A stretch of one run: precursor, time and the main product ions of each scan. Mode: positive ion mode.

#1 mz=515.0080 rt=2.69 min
104.992 33
186.996 100
268.999 49

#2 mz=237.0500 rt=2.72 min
104.086 35
118.954 15
159.058 11
160.017 16
162.994 25
164.037 16
171.120 7
175.224 7
191.144 12
192.892 7
195.093 7
204.144 8
205.116 100
208.122 6
208.940 6
218.261 10
219.109 45
220.143 6

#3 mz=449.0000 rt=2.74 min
104.992 27
120.966 45
128.953 18
144.985 9
186.995 48
202.969 100
203.174 31
226.988 34
268.999 11
284.973 19
285.107 4
285.177 26
328.833 11
367.178 6
393.086 10

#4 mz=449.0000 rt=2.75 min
268.893 8
284.852 100
367.017 82
389.031 4
390.835 87
392.986 22
404.895 46
431.193 7

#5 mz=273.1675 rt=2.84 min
123.026 30
126.035 20
133.102 55
139.008 18
141.090 34
144.841 31
147.184 16
160.931 16
189.211 28
197.245 25
198.140 87
205.184 28
213.124 29
227.193 42
229.240 45
241.117 17
245.272 20
256.206 100

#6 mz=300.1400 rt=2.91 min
84.091 4
164.810 4
168.099 5
200.182 9
203.183 10
241.210 32
243.098 4
256.143 7
258.063 5
259.298 28
265.297 12
282.231 30
283.103 100
285.999 6

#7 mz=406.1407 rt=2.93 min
388.131 100
406.144 67

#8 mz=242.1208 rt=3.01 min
107.066 18
139.103 7
141.918 9
153.147 14
157.087 7
164.023 7
166.067 11
167.955 12
168.921 11
170.189 19
182.216 64
183.122 11
184.206 8
206.233 6
207.227 9
210.111 24
223.947 88
225.050 100

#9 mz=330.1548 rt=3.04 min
124.041 6
145.010 10
186.020 36
196.999 7
207.186 100
244.298 4
257.993 6
269.314 10
270.209 5
271.187 9
272.125 8
284.229 5
288.104 6
295.207 6
298.178 11
302.722 23
312.160 36
313.231 22

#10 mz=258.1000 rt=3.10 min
104.043 17
117.158 11
123.028 7
133.084 8
160.129 31
168.074 13
198.197 34
199.097 11
208.162 14
213.066 18
216.099 41
217.129 9
222.159 14
223.063 17
226.241 27
230.182 15
240.144 100
241.294 100

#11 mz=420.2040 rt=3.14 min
138.993 7
322.818 9
344.141 26
362.151 100

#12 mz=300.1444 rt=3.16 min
99.031 10
158.918 5
168.140 7
200.138 8
223.183 5
226.220 12
229.196 5
239.219 7
241.218 6
255.128 12
259.258 5
265.288 14
270.196 7
281.342 6
282.305 47
283.238 100
286.077 4
290.727 6

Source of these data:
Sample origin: Homo sapiens
Acquired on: LTQ Velos ETD
Sample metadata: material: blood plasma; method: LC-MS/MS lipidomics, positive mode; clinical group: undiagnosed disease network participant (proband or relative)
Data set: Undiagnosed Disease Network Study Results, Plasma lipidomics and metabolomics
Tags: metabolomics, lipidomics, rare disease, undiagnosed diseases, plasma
